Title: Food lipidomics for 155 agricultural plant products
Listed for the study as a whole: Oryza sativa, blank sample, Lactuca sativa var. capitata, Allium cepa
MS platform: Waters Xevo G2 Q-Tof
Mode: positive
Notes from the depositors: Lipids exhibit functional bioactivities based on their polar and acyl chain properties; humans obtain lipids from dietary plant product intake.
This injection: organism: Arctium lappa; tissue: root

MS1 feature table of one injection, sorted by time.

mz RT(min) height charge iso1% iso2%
1275.712 2.30 2.7e2 - - -
1154.990 2.32 6.1e2 - - -
149.934 2.34 8.8e2 - - -
688.500 2.34 6.0e2 - - -
144.986 2.34 3.5e2 - - -
650.429 2.35 4.5e2 - - -
827.513 2.35 3.1e2 - - -
439.360 2.36 3.8e2 - - -
383.312 2.36 3.3e2 - - -
278.250 2.36 2.7e2 - - -
170.132 2.37 5.7e2 - - -
810.534 2.37 2.8e2 - - -
568.382 2.38 4.7e2 - - -
354.338 2.38 4.6e2 - - -
581.389 2.38 3.6e2 - - -
188.960 2.38 9.1e2 - - -
149.931 2.38 7.7e2 - - -
1276.043 2.38 2.7e2 3 142 -
190.958 2.39 7.7e2 - - -
391.284 2.39 4.5e2 - - -
129.105 2.39 4.4e2 - - -
355.336 2.39 3.3e2 - - -
144.982 2.39 2.7e2 - - -
271.278 2.39 5.6e2 - - -
300.291 2.39 5.1e2 - - -
118.092 2.39 3.0e2 - - -
1275.693 2.39 3.0e2 - - -
386.134 2.39 2.7e2 - - -
296.263 2.40 3.6e2 - - -
144.983 2.41 3.8e2 - - -
149.026 2.42 3.7e2 - - -
580.396 2.43 5.0e2 - - -
600.424 2.43 3.0e2 - - -
171.146 2.44 4.4e2 - - -
355.347 2.44 4.1e2 - - -
337.321 2.45 3.0e2 - - -
197.002 2.45 2.7e2 - - -
712.486 2.45 3.6e2 - - -
355.340 2.46 4.3e2 - - -
171.153 2.47 3.0e2 - - -
424.267 2.47 3.0e2 - - -
1149.325 2.48 7.7e2 3 149 -
371.105 2.48 4.2e2 - - -
283.265 2.48 4.4e2 - - -
337.252 2.49 3.3e2 - - -
371.110 2.49 2.7e2 - - -
600.421 2.49 9.2e2 - - -
601.427 2.50 7.8e2 - - -
125.112 2.50 3.5e2 - - -
391.279 2.50 3.3e2 - - -
354.260 2.50 4.9e2 - - -
271.271 2.51 5.0e2 - - -
336.329 2.51 4.9e2 - - -
171.153 2.52 4.4e2 - - -
715.480 2.52 3.4e2 - - -
149.027 2.53 3.6e2 - - -
600.413 2.54 8.5e2 - - -
170.132 2.54 6.1e2 - - -
714.488 2.54 4.3e2 - - -
690.494 2.54 4.8e2 - - -
228.200 2.54 3.7e2 - - -
144.989 2.55 3.1e2 - - -
688.493 2.55 6.2e2 - - -
812.537 2.55 5.5e2 - - -
118.087 2.55 5.0e2 - - -
601.401 2.56 8.9e2 - - -
391.289 2.56 5.4e2 - - -
352.317 2.56 3.9e2 - - -
283.282 2.56 3.3e2 - - -
690.505 2.56 8.5e2 - - -
144.984 2.56 3.4e2 - - -
228.193 2.56 2.9e2 - - -
1276.025 2.56 2.8e2 - - -
308.293 2.57 7.2e2 - - -
190.957 2.57 6.6e2 - - -
171.151 2.57 3.8e2 - - -
601.432 2.58 3.2e2 - - -
265.255 2.58 3.1e2 - - -
271.266 2.58 2.9e2 - - -
118.092 2.58 4.0e2 - - -
600.424 2.59 6.5e2 - - -
339.292 2.59 4.6e2 - - -
702.472 2.59 3.0e2 - - -
1077.896 2.60 4.7e2 - - -
147.929 2.61 7.0e2 - - -
594.416 2.61 4.0e2 - - -
199.169 2.61 3.5e2 - - -
270.277 2.61 4.5e2 - - -
1275.708 2.62 6.9e2 - - -
1077.228 2.63 8.7e2 - - -
714.504 2.63 5.8e2 - - -
697.492 2.63 2.8e2 - - -
281.214 2.63 6.3e2 - - -
1276.055 2.63 3.2e2 - - -
371.102 2.64 2.8e2 - - -
271.271 2.64 5.6e2 - - -
210.129 2.64 5.0e2 - - -
813.541 2.64 4.7e2 - - -
810.550 2.64 2.8e2 - - -
147.936 2.65 8.0e2 - - -
813.557 2.65 4.9e2 - - -
1276.370 2.65 3.7e2 - - -
567.390 2.65 5.9e2 - - -
394.213 2.66 4.1e2 - - -
712.496 2.66 3.9e2 1 56 -
188.959 2.66 9.3e2 - - -
298.277 2.66 5.2e2 - - -
714.539 2.66 4.0e2 - - -
149.022 2.66 3.6e2 - - -
387.145 2.66 9.0e2 - - -
812.561 2.67 6.3e2 - - -
814.558 2.67 7.9e2 - - -
714.501 2.67 7.0e2 - - -
389.138 2.67 6.2e2 - - -
298.273 2.68 4.3e2 - - -
147.932 2.68 9.2e2 - - -
328.332 2.68 6.1e2 - - -
1276.398 2.68 5.2e2 - - -
788.534 2.68 3.2e2 - - -
198.185 2.69 5.6e2 - - -
391.284 2.69 5.1e2 - - -
601.427 2.69 9.4e2 1 35 -
1072.245 2.69 7.3e2 - - -
149.027 2.69 4.0e2 - - -
144.982 2.69 3.5e2 - - -
173.134 2.70 7.8e2 - - -
771.644 2.70 3.4e2 - - -
1072.221 2.70 3.4e2 - - -
199.173 2.70 3.1e2 - - -
191.146 2.70 5.7e2 - - -
209.177 2.70 4.1e2 - - -
163.150 2.70 3.2e2 - - -
226.183 2.71 6.9e2 - - -
1071.892 2.71 4.4e2 1 45 -
431.396 2.71 3.4e2 - - -
133.103 2.71 2.9e2 - - -
445.397 2.71 9.3e2 - - -
270.247 2.71 5.0e2 - - -
329.329 2.71 4.5e2 - - -
170.129 2.72 5.7e2 - - -
244.198 2.72 3.1e2 - - -
209.154 2.73 6.6e2 - - -
815.555 2.73 5.9e2 - - -
691.496 2.73 2.7e2 - - -
170.132 2.73 4.8e2 - - -
714.515 2.73 4.1e2 - - -
118.088 2.73 3.1e2 - - -
789.539 2.73 2.9e2 - - -
241.200 2.74 3.0e2 - - -
199.170 2.76 3.8e2 - - -
338.347 2.76 3.0e2 - - -
690.509 2.76 6.5e2 - - -
147.934 2.77 7.1e2 - - -
714.504 2.77 7.0e2 1 26 -
688.485 2.77 2.8e2 - - -
129.103 2.78 3.7e2 - - -
271.274 2.78 2.8e2 - - -
1276.386 2.80 3.0e2 - - -
391.293 2.80 3.0e2 - - -
149.018 2.81 3.1e2 - - -
1276.047 2.81 3.0e2 - - -
190.957 2.82 7.1e2 - - -
788.538 2.82 6.1e2 - - -
712.491 2.82 4.1e2 1 49 -
566.377 2.83 5.6e2 - - -
227.162 2.83 5.4e2 - - -
1276.041 2.83 3.2e2 - - -
181.160 2.84 4.3e2 - - -
173.134 2.84 5.7e2 - - -
815.571 2.84 4.4e2 - - -
1072.234 2.84 3.5e2 - - -
1275.711 2.84 3.0e2 - - -
191.138 2.85 6.3e2 - - -
690.509 2.85 5.7e2 - - -
1071.892 2.85 4.2e2 - - -
226.181 2.85 3.3e2 - - -
444.377 2.85 7.7e2 - - -
473.389 2.85 4.4e2 - - -
270.245 2.85 3.4e2 - - -
144.982 2.85 3.0e2 - - -
111.090 2.85 2.8e2 - - -
287.225 2.85 5.3e2 - - -
790.561 2.85 5.1e2 - - -
459.386 2.85 2.7e2 - - -
175.151 2.86 8.2e2 - - -
285.292 2.86 5.7e2 - - -
163.155 2.86 4.1e2 - - -
118.083 2.86 2.9e2 - - -
1071.569 2.86 2.8e2 - - -
714.509 2.86 8.0e2 - - -
328.318 2.86 5.6e2 - - -
118.087 2.87 5.5e2 - - -
601.426 2.87 3.4e2 - - -
170.130 2.88 7.0e2 - - -
712.507 2.88 4.8e2 - - -
600.412 2.88 3.6e2 - - -
279.159 2.88 3.2e2 - - -
171.149 2.88 3.9e2 - - -
688.510 2.88 3.2e2 - - -
173.131 2.88 2.8e2 - - -
139.047 2.89 3.2e2 - - -
796.559 2.89 2.8e2 - - -
812.543 2.89 5.1e2 1 43 -
566.379 2.90 7.2e2 - - -
188.960 2.90 7.5e2 - - -
788.545 2.90 3.3e2 - - -
147.932 2.91 8.7e2 - - -
712.493 2.91 4.3e2 - - -
566.388 2.92 5.9e2 - - -
1067.229 2.92 4.3e2 - - -
190.957 2.92 6.6e2 - - -
169.135 2.92 2.8e2 - - -
171.145 2.93 4.1e2 - - -
284.293 2.93 2.7e2 - - -
311.309 2.93 6.5e2 - - -
335.251 2.93 3.4e2 - - -
600.422 2.93 3.1e2 - - -
359.318 2.93 3.0e2 - - -
171.151 2.94 5.4e2 - - -
311.324 2.94 4.9e2 - - -
359.311 2.95 4.4e2 - - -
279.158 2.95 3.2e2 - - -
748.505 2.95 4.4e2 - - -
791.571 2.95 8.3e2 - - -
690.498 2.95 6.7e2 1 41 -
814.549 2.95 5.2e2 - - -
792.556 2.95 3.5e2 - - -
167.030 2.95 3.0e2 - - -
144.990 2.95 2.8e2 - - -
155.115 2.96 5.6e2 - - -
797.575 2.96 3.5e2 - - -
695.467 2.96 3.4e2 - - -
795.540 2.96 3.3e2 - - -
190.960 2.97 8.1e2 - - -
748.518 2.97 5.4e2 - - -
806.548 2.98 3.2e2 - - -
129.107 2.98 4.0e2 - - -
341.301 2.98 3.9e2 - - -
797.530 2.98 3.3e2 - - -
169.134 2.98 3.3e2 - - -
691.529 2.98 2.9e2 - - -
713.496 2.98 2.7e2 - - -
690.512 2.99 8.5e2 - - -
794.525 2.99 7.7e2 - - -
796.535 3.00 8.1e2 - - -
816.553 3.00 3.6e2 - - -
190.956 3.00 7.5e2 - - -
795.553 3.01 3.5e2 - - -
566.387 3.01 4.9e2 - - -
714.510 3.02 6.9e2 - - -
794.542 3.02 6.3e2 - - -
712.512 3.02 3.9e2 1 58 -
813.559 3.02 3.0e2 - - -
377.284 3.02 2.7e2 - - -
690.502 3.03 5.3e2 - - -
150.026 3.03 5.0e2 - - -
688.490 3.05 4.4e2 - - -
566.378 3.06 5.1e2 - - -
168.037 3.06 4.6e2 - - -
758.571 3.06 3.6e2 - - -
788.543 3.07 7.4e2 - - -
170.132 3.07 7.4e2 - - -
118.086 3.08 4.4e2 - - -
716.491 3.08 3.0e2 - - -
478.365 3.08 2.8e2 - - -
251.126 3.09 4.7e2 - - -
673.470 3.09 3.4e2 - - -
799.576 3.10 9.1e2 - - -
814.560 3.10 4.7e2 1 77 -
464.336 3.10 3.8e2 - - -
207.152 3.10 3.0e2 - - -
803.540 3.11 8.2e2 1 16 -
261.150 3.11 6.9e2 - - -
191.073 3.11 6.0e2 - - -
449.332 3.13 7.6e2 - - -
261.147 3.13 6.5e2 - - -
1276.042 3.13 5.3e2 - - -
690.533 3.13 3.8e2 - - -
773.553 3.14 5.5e2 - - -
797.570 3.14 4.2e2 - - -
171.152 3.14 3.2e2 - - -
597.422 3.15 8.0e2 - - -
772.525 3.15 5.7e2 - - -
171.149 3.15 3.6e2 - - -
118.089 3.15 2.9e2 - - -
592.455 3.16 7.3e2 - - -
797.532 3.16 5.9e2 - - -
712.483 3.18 8.0e2 - - -
573.479 3.18 6.4e2 - - -
695.442 3.18 4.2e2 - - -
1270.713 3.18 3.9e2 - - -
593.468 3.18 2.9e2 - - -
259.193 3.18 7.0e2 - - -
770.531 3.18 5.1e2 - - -
1275.717 3.18 3.5e2 1 49 -
463.371 3.19 6.4e2 - - -
946.633 3.19 3.7e2 - - -
170.133 3.19 6.0e2 - - -
668.412 3.19 5.1e2 2 58 -
606.480 3.19 3.2e2 - - -
690.504 3.19 6.8e2 - - -
772.558 3.19 5.7e2 - - -
544.438 3.19 3.9e2 - - -
118.086 3.19 3.2e2 - - -
190.958 3.20 6.4e2 - - -
761.529 3.20 5.2e2 - - -
169.135 3.20 4.0e2 - - -
688.498 3.20 3.0e2 - - -
716.526 3.20 2.8e2 - - -
861.486 3.20 5.3e2 - - -
799.574 3.20 4.3e2 - - -
754.492 3.21 4.5e2 - - -
715.519 3.21 3.6e2 - - -
183.147 3.21 2.7e2 - - -
857.519 3.21 9.1e2 1 60 -
689.495 3.21 3.6e2 - - -
595.474 3.21 3.4e2 - - -
261.151 3.21 2.9e2 - - -
872.525 3.22 4.7e2 1 41 -
715.506 3.22 3.9e2 - - -
855.504 3.22 3.6e2 - - -
343.298 3.22 3.3e2 - - -
780.546 3.22 2.8e2 - - -
862.475 3.23 3.7e2 - - -
207.154 3.23 3.6e2 - - -
855.469 3.23 3.6e2 - - -
758.564 3.23 3.4e2 - - -
798.579 3.24 5.3e2 - - -
150.025 3.24 4.4e2 - - -
1276.037 3.24 3.6e2 - - -
385.377 3.24 3.1e2 - - -
209.079 3.24 2.8e2 - - -
1147.857 3.25 5.9e2 - - -
450.352 3.25 5.9e2 - - -
436.344 3.25 3.0e2 - - -
183.108 3.25 2.9e2 - - -
118.086 3.25 2.8e2 - - -
782.541 3.25 7.9e2 - - -
190.953 3.25 4.7e2 - - -
129.104 3.25 3.6e2 - - -
241.205 3.25 2.9e2 - - -
171.148 3.25 2.9e2 - - -
796.534 3.26 8.0e2 - - -
797.554 3.26 7.4e2 - - -
1148.831 3.26 5.3e2 - - -
791.561 3.26 3.3e2 - - -
170.127 3.26 6.9e2 - - -
594.469 3.26 3.4e2 - - -
608.484 3.26 2.9e2 - - -
199.171 3.26 4.5e2 - - -
796.571 3.27 6.8e2 - - -
586.424 3.27 6.6e2 - - -
1275.724 3.27 4.7e2 - - -
772.544 3.27 3.9e2 - - -
209.084 3.27 3.4e2 - - -
144.980 3.27 3.2e2 - - -
712.489 3.27 7.7e2 - - -
343.305 3.27 7.0e2 - - -
790.581 3.27 5.3e2 - - -
622.501 3.27 4.4e2 - - -
1159.834 3.28 3.3e2 - - -
1159.855 3.28 3.6e2 - - -
344.308 3.28 2.9e2 - - -
634.497 3.28 2.8e2 - - -
396.369 3.29 8.0e2 - - -
449.339 3.29 3.4e2 - - -
167.033 3.29 9.0e2 - - -
566.393 3.29 3.3e2 - - -
111.090 3.29 3.3e2 - - -
691.504 3.29 2.8e2 - - -
593.465 3.29 6.4e2 - - -
566.378 3.29 3.3e2 - - -
666.523 3.30 4.8e2 - - -
255.211 3.30 3.0e2 - - -
797.551 3.30 4.9e2 - - -
372.312 3.31 4.8e2 - - -
760.514 3.31 4.6e2 - - -
716.515 3.32 7.6e2 - - -
715.516 3.32 6.4e2 - - -
171.149 3.32 4.4e2 - - -
183.151 3.32 2.9e2 - - -
730.515 3.34 2.9e2 - - -
303.304 3.35 7.3e2 - - -
188.959 3.38 7.4e2 - - -
598.496 3.40 8.2e2 - - -
615.398 3.40 7.0e2 - - -
770.539 3.40 3.7e2 - - -
713.505 3.40 3.3e2 - - -
782.588 3.40 3.2e2 - - -
608.477 3.43 5.5e2 - - -
129.105 3.43 4.5e2 - - -
622.521 3.43 3.3e2 - - -
666.530 3.43 2.9e2 - - -
338.288 3.43 8.6e2 - - -
207.163 3.43 3.3e2 - - -
338.274 3.44 5.3e2 - - -
712.483 3.44 5.1e2 - - -
798.563 3.44 8.1e2 - - -
756.549 3.44 6.1e2 - - -
773.552 3.44 5.9e2 - - -
